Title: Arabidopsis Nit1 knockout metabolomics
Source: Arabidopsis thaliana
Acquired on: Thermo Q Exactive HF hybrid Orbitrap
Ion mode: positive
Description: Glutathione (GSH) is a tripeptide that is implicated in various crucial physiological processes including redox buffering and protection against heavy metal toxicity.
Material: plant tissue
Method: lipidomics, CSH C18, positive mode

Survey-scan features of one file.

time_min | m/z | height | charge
11.27 | 425.2961 | 5.3e5 | -
11.28 | 915.7943 | 3.9e6 | 1
11.28 | 722.6825 | 3.5e6 | 1
11.28 | 727.6377 | 2.1e6 | 1
11.28 | 613.5718 | 1.8e6 | 1
11.28 | 630.5983 | 6.5e5 | 1
11.28 | 956.8655 | 5.4e5 | 1
11.29 | 424.7941 | 9.2e5 | -
11.31 | 1006.8966 | 1.6e6 | 1
11.31 | 826.5975 | 5.9e5 | 1
11.31 | 551.5560 | 5.7e5 | 1
11.31 | 1011.8517 | 4.9e5 | 1
11.32 | 846.8077 | 3.9e6 | 1
11.32 | 851.7628 | 7.4e5 | 1
11.33 | 214.1020 | 1.4e6 | -
11.34 | 302.1449 | 2.6e6 | -
11.34 | 413.8020 | 1.6e6 | 2
11.34 | 323.1970 | 7.4e5 | -
11.34 | 411.7863 | 5.7e5 | -
11.34 | 352.2488 | 5.4e5 | 1
11.34 | 369.3527 | 5.1e5 | -
11.36 | 864.7661 | 4.8e5 | -
11.37 | 863.7630 | 5.1e5 | -
11.37 | 903.7943 | 2.0e6 | 1
11.37 | 858.8080 | 1.7e6 | 1
11.37 | 924.8542 | 5.7e5 | -
11.37 | 925.8551 | 5.4e5 | 1
11.38 | 806.5346 | 4.8e5 | -
11.42 | 915.7941 | 1.4e6 | 1
11.42 | 613.5718 | 8.2e5 | -
11.42 | 392.7785 | 2.5e6 | 2
11.44 | 784.5500 | 3.1e6 | 1
11.44 | 545.5090 | 2.5e6 | 1
11.44 | 846.8077 | 2.1e6 | 1
11.44 | 851.7625 | 9.4e5 | 1
11.45 | 950.8736 | 8.3e5 | 1
11.47 | 141.0006 | 4.5e6 | -
11.47 | 160.0230 | 6.1e5 | -
11.48 | 698.6612 | 1.8e6 | 1
11.49 | 425.8019 | 1.4e6 | 2
11.49 | 244.2169 | 7.8e5 | 2
11.49 | 1005.9135 | 6.4e5 | 1
11.49 | 244.4676 | 6.1e5 | -
11.49 | 244.2249 | 4.8e5 | -
11.49 | 850.5965 | 4.8e5 | 1
11.52 | 150.0269 | 4.4e6 | -
11.52 | 997.8153 | 1.2e6 | 1
11.52 | 1003.8969 | 1.1e6 | 1
11.52 | 880.8345 | 6.3e5 | 1
11.52 | 938.8705 | 4.8e5 | 1
11.55 | 150.0269 | 3.7e6 | -
11.57 | 214.1056 | 5.8e5 | -
11.57 | 367.2678 | 1.0e6 | -
11.58 | 397.3833 | 7.4e5 | 1
11.58 | 414.2700 | 6.5e5 | -
11.59 | 131.1625 | 2.8e6 | -
11.59 | 191.0706 | 1.4e6 | 1
11.59 | 808.5502 | 1.2e6 | 1
11.59 | 216.9230 | 8.5e5 | -
11.59 | 492.4052 | 5.7e5 | -
11.59 | 796.7914 | 4.4e5 | 1
11.59 | 209.0811 | 1.7e6 | 1
11.59 | 404.7785 | 9.5e5 | 2
11.59 | 380.2799 | 8.7e5 | -
11.59 | 917.8100 | 6.5e5 | 1
11.59 | 167.0341 | 6.2e5 | -
11.59 | 317.1153 | 4.8e5 | -
11.61 | 912.8545 | 2.9e6 | 1
11.61 | 891.7939 | 2.1e6 | 1
11.61 | 1059.0000 | 1.1e6 | 1
11.61 | 853.7782 | 6.7e5 | 1
11.62 | 848.8229 | 4.4e6 | 1
11.62 | 613.5716 | 1.7e6 | 1
11.62 | 551.5555 | 8.2e5 | 1
11.62 | 630.5987 | 6.6e5 | 1
11.64 | 1016.9172 | 3.6e6 | 1
11.64 | 393.2913 | 5.8e5 | -
11.64 | 135.1169 | 2.6e6 | -
11.64 | 386.3782 | 2.4e6 | -
11.64 | 367.4050 | 1.1e6 | -
11.64 | 371.3153 | 8.8e5 | -
11.64 | 301.2892 | 7.6e5 | -
11.64 | 179.1796 | 5.7e5 | -
11.64 | 271.2423 | 5.7e5 | -
11.64 | 131.0856 | 4.7e5 | -
11.65 | 214.1019 | 1.5e6 | -
11.67 | 147.1170 | 4.3e6 | -
11.67 | 203.1796 | 2.9e6 | 1
11.67 | 313.2892 | 1.6e6 | -
11.67 | 229.1954 | 1.6e6 | -
11.67 | 205.1954 | 1.4e6 | -
11.67 | 193.1954 | 7.5e5 | -
11.67 | 159.1169 | 7.0e5 | -
11.67 | 261.2581 | 6.8e5 | -
11.67 | 387.3822 | 6.1e5 | -
11.67 | 145.1014 | 5.7e5 | -
11.67 | 939.8722 | 5.4e5 | -
11.67 | 175.1484 | 3.5e6 | 1
11.67 | 181.1710 | 3.2e6 | 2
11.67 | 149.1327 | 2.4e6 | 1
11.67 | 181.1761 | 2.0e6 | 2
11.67 | 287.2737 | 2.0e6 | -
11.67 | 233.2267 | 1.9e6 | -
11.67 | 181.4217 | 1.8e6 | -
11.67 | 285.2579 | 1.5e6 | -
11.67 | 181.4268 | 1.2e6 | -
11.67 | 725.6254 | 1.2e6 | -
11.67 | 201.1640 | 1.1e6 | -
11.67 | 378.1734 | 8.4e5 | -
11.67 | 737.6966 | 8.3e5 | 1
11.67 | 751.7074 | 8.1e5 | -
11.67 | 360.8360 | 8.1e5 | -
11.67 | 367.4149 | 5.9e5 | -
11.68 | 257.2266 | 2.9e6 | 1
11.68 | 189.1640 | 2.1e6 | -
11.68 | 707.6720 | 1.9e6 | 1
11.68 | 259.2424 | 1.7e6 | 1
11.68 | 273.2580 | 1.5e6 | -
11.68 | 247.2424 | 1.4e6 | -
11.68 | 217.1952 | 1.3e6 | -
11.68 | 215.1798 | 1.3e6 | 1
11.68 | 360.8256 | 9.6e5 | -
11.68 | 378.1845 | 9.3e5 | -
11.68 | 304.2079 | 8.8e5 | -
11.68 | 245.2267 | 7.0e5 | -
11.68 | 241.1952 | 5.7e5 | -
11.69 | 219.2110 | 2.5e6 | -
11.69 | 133.1013 | 1.2e6 | -
11.69 | 148.1204 | 8.9e5 | -
11.69 | 163.1483 | 8.7e5 | -
11.69 | 299.2736 | 6.7e5 | -
11.69 | 447.3474 | 5.7e5 | -
11.69 | 745.6273 | 9.8e5 | 1
11.71 | 836.8229 | 1.9e6 | 1
11.71 | 938.8699 | 1.0e6 | -
11.71 | 406.7942 | 6.8e5 | -
11.71 | 812.5805 | 1.2e6 | 1
11.72 | 912.8543 | 1.3e6 | 1
11.73 | 613.5717 | 6.4e5 | -
11.73 | 891.7936 | 5.6e5 | 1
11.74 | 413.8018 | 5.5e5 | 2
11.74 | 952.8857 | 4.1e6 | 1
11.74 | 931.8261 | 8.1e5 | 1
11.74 | 957.8410 | 4.8e5 | 1
11.75 | 163.1331 | 1.9e6 | -
11.76 | 214.0708 | 4.8e5 | -
11.76 | 698.6610 | 4.3e6 | 1
11.76 | 244.7209 | 1.4e6 | 2
11.76 | 244.9716 | 9.9e5 | -
11.76 | 244.7289 | 8.2e5 | -
11.76 | 1048.9831 | 7.2e5 | 1
11.76 | 244.9797 | 5.9e5 | -
11.76 | 409.3837 | 5.4e5 | 1
11.76 | 381.3522 | 4.9e5 | -
11.77 | 999.8300 | 9.6e5 | 1
11.77 | 477.4461 | 7.0e5 | 1
11.77 | 341.3207 | 5.7e5 | -
11.77 | 327.3052 | 4.8e5 | -
11.78 | 784.5500 | 2.3e6 | 1
11.78 | 392.7784 | 1.8e6 | 2
11.78 | 1005.9143 | 1.1e6 | 1
11.81 | 874.8387 | 1.0e6 | 1
11.82 | 919.8259 | 1.7e6 | 1
11.82 | 619.6186 | 1.6e6 | 1
11.82 | 545.5090 | 1.2e6 | 1
11.83 | 226.9516 | 6.1e5 | -
11.84 | 966.9018 | 3.5e6 | 1
11.84 | 413.2668 | 2.8e6 | 1
11.84 | 279.1528 | 1.2e6 | -
11.84 | 908.8661 | 9.7e5 | 1
11.84 | 216.9231 | 5.9e5 | -
11.84 | 971.8568 | 5.8e5 | 1
11.84 | 317.1153 | 5.2e5 | -
11.84 | 130.1614 | 5.1e5 | -
11.84 | 214.1021 | 1.6e6 | -
11.85 | 324.2173 | 6.0e5 | 1
11.88 | 1018.9336 | 4.5e5 | 1
11.89 | 1049.9042 | 4.3e6 | 1
11.89 | 824.8232 | 2.7e6 | 1
11.89 | 749.6970 | 2.6e6 | 1
11.89 | 940.8858 | 2.0e6 | 1
11.89 | 551.5558 | 7.9e5 | 1
11.89 | 850.8385 | 7.5e5 | 1
11.89 | 1071.9604 | 6.4e5 | 1
11.89 | 261.2323 | 5.0e5 | 2
11.89 | 896.6753 | 4.4e5 | 1
11.89 | 766.7239 | 1.1e6 | 1
11.90 | 840.6129 | 6.8e5 | 1
11.91 | 914.8701 | 3.2e6 | 1
11.91 | 613.5719 | 5.1e5 | 1
11.93 | 279.1527 | 1.1e6 | 1
11.94 | 1127.0635 | 2.4e6 | 1
11.94 | 406.7940 | 6.6e5 | 2
11.94 | 812.5815 | 7.6e5 | 1
11.95 | 864.8542 | 2.1e6 | 1
11.95 | 985.8727 | 1.5e6 | 1
11.95 | 784.5495 | 8.9e5 | 1
11.95 | 890.8704 | 7.5e5 | 1
11.95 | 392.7786 | 7.4e5 | 2
11.96 | 698.6611 | 3.4e6 | 1
11.96 | 961.8645 | 1.4e6 | -
11.96 | 238.7208 | 7.5e5 | -
11.96 | 238.9716 | 5.1e5 | -
11.96 | 189.1640 | 4.9e5 | -
11.96 | 477.4462 | 4.9e5 | -
11.96 | 217.1952 | 4.6e5 | -
11.97 | 214.1056 | 7.6e5 | -
11.97 | 341.3209 | 5.4e5 | -
11.97 | 214.0708 | 4.5e5 | -
11.97 | 636.6451 | 8.8e5 | 1
11.97 | 1017.7858 | 7.7e5 | 2
11.98 | 959.8567 | 4.6e6 | 1
11.98 | 619.6185 | 3.4e6 | 1
11.98 | 1006.9368 | 1.2e6 | 1
11.98 | 327.3050 | 6.0e5 | 1
11.98 | 149.1327 | 5.6e5 | -
11.98 | 1006.8890 | 5.5e5 | -
11.99 | 921.8407 | 1.3e6 | 1
11.99 | 950.8910 | 5.7e5 | 1
12.00 | 150.0269 | 4.1e6 | -
12.00 | 545.5089 | 7.5e5 | 1
12.00 | 987.8057 | 5.3e5 | 2
12.01 | 1020.9484 | 2.7e6 | 1
12.01 | 868.6441 | 1.0e6 | 1
12.01 | 904.8844 | 8.4e5 | 1
12.02 | 749.6967 | 4.3e6 | 1
12.02 | 1051.9197 | 3.7e6 | 1
12.02 | 766.7236 | 2.0e6 | 1
12.02 | 434.8252 | 9.9e5 | 2
12.02 | 1054.2989 | 8.8e5 | 2
12.02 | 261.7362 | 6.1e5 | 2
12.02 | 261.9869 | 4.9e5 | -
12.03 | 1025.3153 | 1.2e6 | 2
12.03 | 1073.9776 | 6.1e5 | 1
12.03 | 420.8097 | 5.2e5 | 2
12.04 | 968.9170 | 1.6e6 | 1
12.04 | 687.6814 | 1.3e6 | 1
12.04 | 902.8691 | 8.1e5 | 1
12.04 | 840.6127 | 5.4e5 | 1
12.04 | 965.9108 | 5.2e5 | -
12.04 | 964.9065 | 5.1e5 | -
12.04 | 704.7075 | 4.6e5 | -
12.05 | 1091.8081 | 4.3e6 | 2
12.05 | 1091.3080 | 1.8e6 | -
12.05 | 1096.3039 | 4.6e5 | -
12.06 | 1061.8244 | 9.2e5 | 2
12.06 | 852.8535 | 8.0e5 | 1
12.07 | 397.3834 | 5.8e5 | -
12.07 | 1113.0111 | 3.2e6 | 1
12.07 | 429.3734 | 6.6e5 | -
12.07 | 1013.9036 | 6.0e5 | 1
12.07 | 980.9379 | 5.6e5 | -
12.08 | 1128.3171 | 3.1e6 | 2
12.08 | 448.8411 | 1.6e6 | 2
12.08 | 896.6751 | 1.5e6 | 1
12.08 | 1098.8335 | 9.5e5 | 2
12.08 | 613.5720 | 8.2e5 | 1
12.08 | 1195.1261 | 6.6e5 | 1
12.09 | 918.9013 | 4.2e6 | 1
12.09 | 619.6184 | 4.0e6 | 1
12.09 | 681.6344 | 3.0e6 | 1
12.09 | 987.8887 | 1.4e6 | 1
12.09 | 698.6610 | 1.3e6 | 1
12.09 | 636.6450 | 1.2e6 | 1
12.09 | 897.8417 | 6.1e5 | 1
12.10 | 415.4305 | 5.1e5 | -
12.10 | 1165.3270 | 3.0e6 | -
12.10 | 1135.8436 | 1.1e6 | 2
12.10 | 868.6439 | 9.0e5 | 1
12.10 | 434.8254 | 7.1e5 | 2
12.11 | 445.3681 | 1.7e6 | 1
12.11 | 545.5090 | 1.2e6 | 1
12.11 | 327.3049 | 6.2e5 | -
12.11 | 451.3578 | 6.0e5 | -
12.11 | 265.1440 | 4.7e5 | -
12.12 | 1027.9198 | 3.0e6 | 1
12.12 | 766.7235 | 2.3e6 | 1
12.12 | 932.9163 | 1.8e6 | 1
12.12 | 1053.9367 | 7.4e5 | -
12.12 | 930.9011 | 6.8e5 | -
12.12 | 958.9313 | 6.6e5 | 1
12.12 | 255.7361 | 6.6e5 | -
12.12 | 1074.9944 | 6.5e5 | 1
12.12 | 395.3675 | 4.9e5 | -
12.12 | 255.9870 | 4.8e5 | -
12.12 | 217.1951 | 4.7e5 | -
12.12 | 149.1327 | 4.6e5 | -
12.13 | 687.6811 | 2.1e6 | 1
12.13 | 1172.8537 | 9.9e5 | 2
12.13 | 989.9024 | 7.9e5 | 1
12.13 | 704.7077 | 6.7e5 | 1
12.13 | 214.0700 | 4.9e5 | -
12.14 | 931.9036 | 4.8e5 | -
12.15 | 1115.0267 | 4.2e6 | 1
12.15 | 535.4305 | 1.8e6 | 1
12.15 | 462.8568 | 7.7e5 | 2
12.15 | 924.7056 | 6.3e5 | 1
12.15 | 1062.9960 | 5.0e5 | 1
12.15 | 896.6755 | 1.1e6 | 1
12.15 | 996.9480 | 1.1e6 | 1
12.15 | 448.8410 | 9.7e5 | -
12.15 | 1008.9711 | 5.4e5 | -
12.16 | 1036.9800 | 1.2e6 | 1
12.17 | 920.9170 | 4.7e6 | 1
12.17 | 946.9323 | 1.4e6 | 1
12.17 | 619.6185 | 1.0e6 | 1
12.17 | 613.5714 | 9.5e5 | 1
12.17 | 543.4930 | 8.5e5 | 1
12.17 | 682.6375 | 7.8e5 | -
12.17 | 1015.9192 | 4.8e5 | -
12.18 | 214.1018 | 1.6e6 | -
12.18 | 214.0743 | 6.8e5 | -
12.19 | 1077.0118 | 1.9e6 | 1
12.19 | 749.6966 | 1.0e6 | 1
12.19 | 397.3833 | 8.7e5 | 1
12.20 | 986.9639 | 3.1e6 | 1
12.20 | 687.6816 | 2.0e6 | 1
12.20 | 704.7085 | 7.4e5 | 1
12.20 | 958.9318 | 6.7e5 | 1
12.20 | 1055.9511 | 5.6e5 | -
12.20 | 462.8572 | 5.4e5 | -
12.20 | 679.6191 | 5.1e5 | -
12.20 | 965.9041 | 4.5e5 | -
12.21 | 1091.0268 | 2.1e6 | 1
12.21 | 1024.9783 | 6.4e5 | -
12.21 | 1118.0463 | 4.9e5 | -
12.22 | 1054.0107 | 1.3e6 | 1
12.23 | 1065.0111 | 2.0e6 | 1
12.23 | 613.5715 | 1.1e6 | 1
12.23 | 131.1625 | 3.8e6 | -
12.23 | 149.0170 | 4.5e5 | -
12.24 | 948.9479 | 9.2e5 | 1
12.25 | 1079.0269 | 2.6e6 | 1
12.26 | 214.0803 | 2.3e6 | -
12.26 | 988.9797 | 2.2e6 | 1
12.26 | 132.1385 | 9.3e5 | -
12.26 | 397.3834 | 6.8e5 | -
12.26 | 1054.0138 | 5.4e5 | -
12.26 | 1120.0607 | 5.1e5 | 1
12.28 | 850.6183 | 1.3e6 | 1
12.28 | 1026.9956 | 3.8e6 | 1
12.29 | 976.9798 | 1.1e6 | 1
12.29 | 1071.9823 | 7.2e5 | 1
12.29 | 1049.0219 | 4.9e5 | -
12.29 | 1133.0732 | 4.6e5 | 1
12.30 | 1107.0574 | 2.0e6 | 1
12.30 | 211.1938 | 1.5e6 | -
12.30 | 627.5719 | 5.3e5 | 1
12.32 | 367.3363 | 1.7e6 | 1
12.32 | 492.4052 | 1.3e6 | 1
12.32 | 225.2095 | 1.1e6 | -
12.32 | 352.2487 | 9.8e5 | -
12.32 | 1017.0112 | 8.7e5 | 1
12.32 | 393.2910 | 8.0e5 | -
12.32 | 1081.0428 | 6.8e5 | 1
12.32 | 1055.0268 | 2.5e6 | 1
12.32 | 850.6179 | 7.8e5 | 1
12.32 | 338.3420 | 6.8e5 | -
12.32 | 1088.0520 | 5.8e5 | 1
12.32 | 532.4399 | 5.5e5 | -
12.32 | 1121.0713 | 5.0e5 | 1
12.32 | 1043.9922 | 4.8e5 | -
12.33 | 1077.0527 | 8.3e5 | 1
12.33 | 964.9799 | 6.5e5 | 1
12.33 | 614.5749 | 5.2e5 | -
12.34 | 681.6344 | 3.2e6 | 1
12.34 | 698.6611 | 1.2e6 | 1
12.34 | 1100.0127 | 9.7e5 | 1
12.34 | 121.6705 | 6.8e5 | -
12.34 | 121.7820 | 5.7e5 | -
12.34 | 1005.0109 | 2.6e6 | 1
12.34 | 191.0705 | 2.6e6 | -
12.34 | 619.6183 | 7.7e5 | 1
12.34 | 749.6965 | 7.7e5 | 1
12.34 | 543.4932 | 5.4e5 | -
12.34 | 213.1913 | 5.3e5 | -
12.35 | 131.1625 | 4.6e6 | -
12.36 | 214.0778 | 2.0e6 | -
12.36 | 216.0947 | 1.2e6 | -
12.37 | 1027.9794 | 4.5e6 | 1
12.37 | 1049.9613 | 3.2e6 | 1
12.37 | 659.6348 | 3.2e6 | 1
12.37 | 1083.0577 | 2.2e6 | 1
12.37 | 1115.0854 | 2.1e6 | 1
12.37 | 1129.1013 | 6.9e5 | -
12.38 | 698.6613 | 7.4e5 | -
12.38 | 749.6972 | 7.0e5 | -
12.39 | 1033.0429 | 2.0e6 | 1
12.39 | 214.0742 | 8.7e5 | -
12.39 | 233.1125 | 7.8e5 | -
12.40 | 1137.1060 | 1.2e6 | 1
12.40 | 1073.0741 | 7.3e5 | 1
12.41 | 1177.1365 | 9.3e5 | -
12.41 | 279.1453 | 8.9e5 | -
12.43 | 1191.1512 | 1.7e6 | 1
12.43 | 214.0346 | 4.6e5 | -
12.44 | 1101.1053 | 1.1e6 | 1
12.44 | 1061.0726 | 9.0e5 | 1
12.44 | 214.1480 | 4.9e5 | -
12.46 | 1179.1513 | 1.4e6 | 1
